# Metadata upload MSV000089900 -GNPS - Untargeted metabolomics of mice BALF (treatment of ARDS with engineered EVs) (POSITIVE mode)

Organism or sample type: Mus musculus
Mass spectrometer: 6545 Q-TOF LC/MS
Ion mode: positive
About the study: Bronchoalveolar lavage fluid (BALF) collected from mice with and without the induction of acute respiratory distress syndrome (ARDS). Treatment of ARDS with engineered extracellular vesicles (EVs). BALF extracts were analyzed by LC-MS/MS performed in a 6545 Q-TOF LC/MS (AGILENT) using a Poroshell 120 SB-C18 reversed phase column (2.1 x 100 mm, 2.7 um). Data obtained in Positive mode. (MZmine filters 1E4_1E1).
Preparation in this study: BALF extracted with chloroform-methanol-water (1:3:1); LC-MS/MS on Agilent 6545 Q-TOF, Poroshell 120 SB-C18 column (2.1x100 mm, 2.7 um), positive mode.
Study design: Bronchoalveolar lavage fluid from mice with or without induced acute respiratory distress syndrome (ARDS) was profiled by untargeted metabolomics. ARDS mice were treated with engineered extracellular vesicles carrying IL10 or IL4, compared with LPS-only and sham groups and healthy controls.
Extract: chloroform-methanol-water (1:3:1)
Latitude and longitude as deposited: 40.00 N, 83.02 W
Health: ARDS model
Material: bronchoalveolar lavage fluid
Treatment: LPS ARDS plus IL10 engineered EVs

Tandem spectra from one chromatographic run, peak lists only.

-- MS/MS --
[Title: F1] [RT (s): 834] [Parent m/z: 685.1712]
mass/charge	Rel. Int.
67.0121	10
97.0634	15
227.9589	6
334.1705	9
375.0377	8
402.0652	7
405.7251	15
423.4489	6
576.9903	35
639.1647	113
639.2275	19
641.2978	9
645.1664	8
667.7006	5
670.4836	23
679.9602	48
682.8322	6
685.1706	999

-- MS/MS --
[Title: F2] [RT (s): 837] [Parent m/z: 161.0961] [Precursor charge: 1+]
mass/charge	Rel. Int.
56.9424	172
57.0185	103
68.9821	341
84.9584	184
96.9999	58
100.9370	278
103.0143	90
105.0654	69
107.0480	84
109.0219	187
115.0071	185
115.0559	122
121.9915	47
129.0038	99
133.1057	58
146.0728	999
146.1062	38
161.0947	799

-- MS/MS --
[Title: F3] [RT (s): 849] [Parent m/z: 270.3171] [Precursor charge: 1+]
mass/charge	Rel. Int.
74.0590	136
84.9541	28
115.9694	138
123.0817	305
124.0884	166
139.0044	242
139.0300	21
139.0689	14
151.0708	116
151.0872	37
158.1918	19
160.9528	142
173.0714	208
174.0762	236
174.9896	159
175.0047	128
193.0289	48
202.9588	15
224.9097	129
231.9536	132
235.1740	110
236.8850	29
238.9274	79
252.2346	119
252.9080	132
253.0438	29
253.1308	38
265.1407	10
266.1386	119
268.0181	51
270.3152	999

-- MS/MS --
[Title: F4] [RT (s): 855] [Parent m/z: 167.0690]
mass/charge	Rel. Int.
95.0492	20
95.0742	35
105.0329	760
134.9576	222
135.0182	32
167.0698	999

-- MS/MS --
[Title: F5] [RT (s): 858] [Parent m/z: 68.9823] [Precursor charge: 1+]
mass/charge	Rel. Int.
68.9818	999

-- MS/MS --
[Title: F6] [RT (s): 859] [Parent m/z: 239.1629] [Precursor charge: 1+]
mass/charge	Rel. Int.
84.9565	811
111.0410	274
111.0617	27
111.1141	149
137.0279	396
137.0518	55
137.0934	165
161.9978	299
162.8856	182
167.0134	314
174.9339	170
174.9661	148
176.9388	183
188.9986	27
189.7785	32
192.9614	272
202.9134	198
202.9465	18
206.7963	132
206.9587	90
225.1521	108
239.1654	999

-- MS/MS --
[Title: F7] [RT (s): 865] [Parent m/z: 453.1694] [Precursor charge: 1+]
mass/charge	Rel. Int.
57.0685	51
73.0268	54
80.0524	102
80.0918	9
89.0599	118
111.0404	42
123.0669	67
131.0698	94
131.0928	8
151.0631	118
157.0987	30
182.1123	28
212.9007	63
239.1485	39
254.1491	8
259.0659	40
262.0824	18
305.0205	16
305.0345	61
307.2260	11
319.1100	27
320.0985	117
320.1839	7
346.2771	23
347.8955	21
349.2197	72
349.2970	8
351.1641	68
356.1116	40
379.0941	25
397.1613	40
407.2253	39
417.8742	42
422.9638	28
437.8333	117
453.1674	999

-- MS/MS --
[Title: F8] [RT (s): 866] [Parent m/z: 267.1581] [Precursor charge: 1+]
mass/charge	Rel. Int.
58.9586	116
83.0450	55
102.9496	243
107.0488	884
107.0804	38
107.0949	39
135.1189	422
135.1450	33
135.9784	39
136.9996	79
151.0722	167
188.9717	537
199.0033	77
218.9099	440
218.9680	25
220.1770	63
235.1246	203
249.1366	378
267.1569	999

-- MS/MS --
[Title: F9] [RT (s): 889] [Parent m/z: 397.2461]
mass/charge	Rel. Int.
133.0869	291
146.0939	142
155.0970	400
175.0957	198
221.1398	203
250.8259	168
253.1302	142
265.1650	999
265.2366	51
266.2734	55
270.2192	407
280.1781	369
287.1826	451
294.8456	88
309.1720	444
309.1938	677
310.0977	54
317.1742	92
327.1953	168
331.7061	268
338.8825	296
339.9301	46
353.2211	552
367.8957	827
375.2290	358
378.9055	209
381.1614	99
397.2435	767

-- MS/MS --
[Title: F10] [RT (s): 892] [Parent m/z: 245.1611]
mass/charge	Rel. Int.
71.0071	28
87.0971	19
168.1040	44
191.1801	42
192.1851	61
199.1107	14
213.1348	533
213.8239	14
217.1602	17
227.1783	43
245.1603	999

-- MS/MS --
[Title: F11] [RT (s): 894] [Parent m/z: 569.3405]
mass/charge	Rel. Int.
243.1517	95
287.1833	99
485.4755	111
490.7658	84
498.9389	81
503.3963	82
514.7087	81
537.1253	87
541.6641	81
547.6276	82
547.9048	79
552.9909	79
554.5060	80
559.5206	81
560.9098	83
562.2181	79
563.6275	80
566.0098	113
566.7093	88
567.1719	81
567.5192	164
567.5952	93
567.7563	82
569.3428	999

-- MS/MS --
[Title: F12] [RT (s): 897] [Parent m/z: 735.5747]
mass/charge	Rel. Int.
80.0524	49
133.0850	71
184.0735	68
282.8008	51
441.2694	40
535.0720	40
579.1041	52
629.9904	49
642.6313	50
656.8240	33
665.8587	50
694.7307	30
729.4320	49
729.7288	39
730.2357	62
732.9848	35
733.6631	42
735.5726	999
